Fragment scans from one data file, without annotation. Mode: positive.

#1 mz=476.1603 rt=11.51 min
mzs = [146.8860,164.9346,182.9728,344.8291];
intensities = [0.046,0.086,1.000,0.271];

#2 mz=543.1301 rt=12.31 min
mzs = [363.2052,381.2162];
intensities = [0.203,1.000];

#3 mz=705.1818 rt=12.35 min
mzs = [362.2375,363.0812,381.1711,525.2342,533.1633,533.8002,543.2658];
intensities = [0.059,0.075,0.098,0.269,0.119,0.031,1.000];

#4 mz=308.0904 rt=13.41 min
mzs = [143.9660,162.0434,178.9826,233.0378,290.1168];
intensities = [0.021,0.239,1.000,0.170,0.069];

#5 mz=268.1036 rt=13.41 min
mzs = [135.9241];
intensities = [1.000];

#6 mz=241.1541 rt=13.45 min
mzs = [83.9465,98.0576,128.0897,144.0341,152.1698,158.0175,168.0859,196.0574,213.2036];
intensities = [0.152,0.026,0.280,0.148,0.020,0.025,0.051,1.000,0.060];

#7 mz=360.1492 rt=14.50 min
mzs = [127.0578,162.8211,180.0663,198.1024,258.8394,276.1586,276.8359,288.9804,307.0887,324.2307,324.9647,342.2279,343.0036];
intensities = [0.035,0.077,0.067,0.052,0.045,0.025,0.081,0.163,0.075,0.099,1.000,0.247,0.799];

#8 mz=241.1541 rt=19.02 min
mzs = [83.9677,127.9839,144.0911,168.0141,196.1308,213.2029];
intensities = [0.152,0.223,0.160,0.043,1.000,0.065];

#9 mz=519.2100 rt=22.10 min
mzs = [163.1132,327.2432,339.1180,362.8743,372.2001,375.2194,384.8468,400.1870,444.3577,483.3285,501.2056,502.2603,502.8635];
intensities = [0.064,0.103,0.154,0.352,0.064,0.070,0.159,0.290,0.194,0.261,1.000,0.219,0.135];

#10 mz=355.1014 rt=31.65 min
mzs = [145.0420,162.9518];
intensities = [0.031,1.000];

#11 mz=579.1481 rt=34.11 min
mzs = [229.0945,247.0545,259.1157,271.1135,275.1225,289.0838,291.0875,292.1458,301.0970,302.1351,303.1354,409.1472,410.1493,411.2089,412.2548,421.0701,427.1170,428.0460,435.2506,439.1954,453.0619,543.1852,561.1837,562.2125];
intensities = [0.026,0.217,0.036,0.101,0.053,0.246,0.540,0.064,0.152,0.022,0.071,0.573,0.116,0.129,0.027,0.029,1.000,0.199,0.028,0.037,0.052,0.021,0.078,0.030];

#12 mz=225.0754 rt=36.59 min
mzs = [207.0526];
intensities = [1.000];

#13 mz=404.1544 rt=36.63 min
mzs = [179.9876,207.0151,225.0125,241.8845,385.8952,387.1465];
intensities = [0.042,0.126,1.000,0.022,0.028,0.021];

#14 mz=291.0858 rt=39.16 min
mzs = [122.8954,138.9337,146.9875,151.0265,165.0605,169.0083,273.0714];
intensities = [0.950,1.000,0.089,0.252,0.565,0.035,0.297];

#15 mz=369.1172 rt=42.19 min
mzs = [145.0304,176.9967];
intensities = [0.044,1.000];

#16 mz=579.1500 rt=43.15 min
mzs = [247.0982,259.0668,271.0891,273.1457,275.1219,287.1967,289.1837,291.1490,299.1502,301.1688,303.1638,313.1475,325.1592,333.2351,409.1814,411.2889,417.1116,421.0914,423.1614,427.1521,435.2942,439.3148,453.1469,543.3264,561.1747];
intensities = [0.140,0.021,0.063,0.087,0.071,0.074,0.123,0.391,0.032,0.218,0.025,0.048,0.026,0.031,1.000,0.130,0.025,0.087,0.032,0.888,0.364,0.127,0.708,0.029,0.589];

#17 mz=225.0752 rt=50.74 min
mzs = [207.0567];
intensities = [1.000];

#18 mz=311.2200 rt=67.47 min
mzs = [143.1535,185.1523,197.0919,223.2184,233.2925,251.1802,253.1606,265.1304,275.2303,283.1770,293.2180,302.3465];
intensities = [0.031,0.027,0.027,0.031,0.036,0.061,0.060,0.067,0.138,0.061,1.000,0.030];

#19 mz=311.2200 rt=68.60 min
mzs = [114.8817,168.9989,171.1251,197.2327,210.9796,227.0384,234.0732,239.0711,251.2587,253.1627,265.2450,267.2328,275.2033,283.1717,293.2057,301.8343];
intensities = [0.034,0.022,0.020,0.032,0.024,0.027,0.035,0.033,0.053,0.094,0.036,0.022,0.128,0.045,1.000,0.030];

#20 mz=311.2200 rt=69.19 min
mzs = [181.0187,194.9263,211.2114,212.9756,237.1461,251.0320,253.1532,254.8799,265.0174,267.1827,275.2541,283.2361,293.2029];
intensities = [0.024,0.034,0.022,0.023,0.020,0.027,0.029,0.029,0.066,0.042,0.119,0.075,1.000];

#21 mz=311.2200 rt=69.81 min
mzs = [124.9779,162.9054,193.0255,211.1059,225.2227,237.1571,251.2939,253.1734,255.2789,265.0909,275.1296,283.0650,293.2141];
intensities = [0.021,0.039,0.022,0.028,0.076,0.035,0.025,0.047,0.032,0.104,0.141,0.067,1.000];

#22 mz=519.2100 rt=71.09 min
mzs = [174.1126,211.1654,237.0969,286.2637,293.1644,306.1902,321.8595,323.1990,332.0468,335.3190,337.3182,339.2296,378.2407,385.4182,386.0919,399.0408,421.1314,426.8206,427.7238,431.2684,458.0840,469.9821,471.3484,473.9067,482.9799,484.2097,486.0200,501.1771,502.5207,511.2755];
intensities = [0.031,0.105,0.104,0.031,0.053,0.110,0.088,0.155,0.071,0.045,0.153,0.065,0.131,0.049,0.039,0.034,0.041,0.143,0.089,0.035,0.027,0.172,0.063,0.073,0.191,0.038,0.111,1.000,0.137,0.068];

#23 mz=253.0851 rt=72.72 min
mzs = [102.9634,129.0368,151.0639,151.8941,167.1059,179.1696,185.0145,194.0615,221.1837,225.1175,236.2349,238.1099,239.1898,253.0816];
intensities = [0.025,0.109,1.000,0.035,0.033,0.034,0.062,0.026,0.060,0.093,0.021,0.260,0.030,0.862];

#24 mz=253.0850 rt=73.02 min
mzs = [129.0168,151.0401,152.0311,167.0617,225.1243,226.0885,238.2024,239.2819];
intensities = [0.107,1.000,0.350,0.083,0.093,0.071,0.134,0.110];

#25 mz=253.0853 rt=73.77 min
mzs = [103.1222,128.9521,130.0249,139.0060,142.0705,150.9765,151.9936,153.0494,168.9580,170.1128,171.0420,176.7888,180.1075,183.1238,186.1068,195.0353,218.2287,225.1132,226.1460,235.7532,237.0981,238.2659,239.1627,240.2175];
intensities = [0.038,0.088,0.052,0.029,0.026,1.000,0.641,0.050,0.087,0.062,0.040,0.029,0.050,0.046,0.042,0.036,0.057,0.064,0.147,0.100,0.053,0.097,0.198,0.036];

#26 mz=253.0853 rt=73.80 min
mzs = [103.0086,128.9690,151.0220,152.0931,168.9219,185.1370,197.1634,211.2099,221.1878,225.0918,235.2036,238.1788,239.2061,251.0555];
intensities = [0.022,0.070,1.000,0.043,0.023,0.024,0.113,0.020,0.025,0.150,0.094,0.252,0.027,0.040];

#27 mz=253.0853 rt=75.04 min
mzs = [102.9457,109.1039,128.9950,135.1495,136.9008,146.9025,150.9937,151.8630,162.9235,167.1398,174.9108,179.1096,186.0832,188.9118,207.1994,217.2506,221.1282,225.1515,235.1910,238.1059,243.9344];
intensities = [0.021,0.032,0.057,0.032,0.021,0.034,1.000,0.065,0.053,0.054,0.032,0.076,0.023,0.022,0.041,0.183,0.075,0.071,0.496,0.175,0.033];

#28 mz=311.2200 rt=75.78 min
mzs = [154.9322,183.1141,193.0958,197.0255,209.2032,211.2425,223.0549,225.2639,239.2516,253.1580,265.2122,275.2286,283.2156,293.2142];
intensities = [0.026,0.022,0.027,0.037,0.027,0.023,0.023,0.026,0.028,0.080,0.047,0.167,0.045,1.000];

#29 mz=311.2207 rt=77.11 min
mzs = [169.1344,177.0509,195.1274,211.2505,225.2132,239.1241,251.2293,253.2009,275.0737,283.2297,293.2068];
intensities = [0.037,0.024,0.045,0.048,0.042,0.036,0.045,0.088,0.147,0.042,1.000];

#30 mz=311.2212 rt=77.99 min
mzs = [138.9813,142.9763,192.8158,195.0481,211.1685,213.1458,231.2408,235.2707,239.2366,247.0764,253.2052,255.2257,265.2691,275.2611,283.2221,292.2026,293.2144];
intensities = [0.027,0.037,0.020,0.029,0.041,0.020,0.023,0.023,0.043,0.022,0.090,0.021,0.033,0.144,0.046,0.031,1.000];

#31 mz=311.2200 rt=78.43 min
mzs = [183.1480,195.1374,209.1069,213.2118,225.2250,227.1595,237.1672,251.2506,253.1649,255.2005,265.2067,270.1759,275.2735,283.2278,293.2052,302.8955];
intensities = [0.024,0.060,0.025,0.057,0.023,0.024,0.029,0.046,0.080,0.022,0.035,0.026,0.183,0.066,1.000,0.023];

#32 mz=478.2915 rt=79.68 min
mzs = [337.3442,460.3056];
intensities = [1.000,0.040];

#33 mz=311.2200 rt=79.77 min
mzs = [108.9663,162.9192,169.0587,195.1388,197.1246,253.1867,275.2735,283.1984,293.2178];
intensities = [0.031,0.020,0.028,0.021,0.034,0.106,0.205,0.037,1.000];

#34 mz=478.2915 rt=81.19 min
mzs = [262.9198,337.2970,417.2561,460.3612];
intensities = [0.023,0.671,0.044,1.000];

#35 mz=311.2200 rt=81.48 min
mzs = [161.1956,221.1828,235.1664,237.1758,253.1646,267.2920,275.2328,283.2110,292.1335,293.2119,302.7037];
intensities = [0.024,0.021,0.020,0.031,0.062,0.030,0.099,0.042,0.046,1.000,0.022];

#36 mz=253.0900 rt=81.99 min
mzs = [89.0991,95.0212,102.9803,109.0197,114.8399,121.0262,123.1629,133.0715,137.0621,139.1821,149.1074,151.0336,153.1703,154.9216,157.1732,167.1133,171.1996,174.9265,179.2190,183.0008,193.0959,195.0408,197.1316,207.0725,209.1893,211.0440,217.1298,221.0522,225.0942,235.1878,236.1977,237.9497];
intensities = [0.054,0.026,0.040,0.091,0.032,0.040,0.040,0.103,0.043,0.023,0.035,0.881,0.049,0.041,0.022,0.020,0.025,0.044,0.068,0.075,0.036,0.173,0.096,0.113,0.086,0.182,0.207,0.058,0.294,1.000,0.023,0.152];

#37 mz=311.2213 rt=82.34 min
mzs = [181.1898,197.0956,225.2528,227.1105,239.2239,251.1294,253.1144,269.2848,275.2357,283.3326,293.2017];
intensities = [0.041,0.031,0.020,0.026,0.026,0.034,0.083,0.031,0.129,0.036,1.000];

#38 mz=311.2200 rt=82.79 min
mzs = [154.9839,177.2174,197.1903,198.9133,211.2433,221.0269,227.1186,251.0376,253.2334,265.2134,267.1500,269.1207,275.3196,283.2201,293.2017];
intensities = [0.022,0.034,0.021,0.024,0.036,0.024,0.025,0.021,0.075,0.050,0.023,0.024,0.135,0.061,1.000];

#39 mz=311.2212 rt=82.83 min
mzs = [169.1902,182.9209,195.2379,211.1931,213.0132,225.1519,239.2478,253.1245,257.1942,265.2105,275.2597,283.1503,292.1424,293.2053];
intensities = [0.036,0.033,0.032,0.032,0.020,0.078,0.031,0.129,0.023,0.032,0.172,0.055,0.036,1.000];

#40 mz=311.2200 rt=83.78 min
mzs = [139.0070,143.1286,181.1159,195.1115,197.0436,211.0298,239.2359,251.2004,253.1028,265.0536,275.1210,283.3314,293.2103];
intensities = [0.031,0.020,0.025,0.045,0.029,0.030,0.043,0.028,0.090,0.044,0.146,0.056,1.000];

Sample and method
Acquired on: LTQ-FT
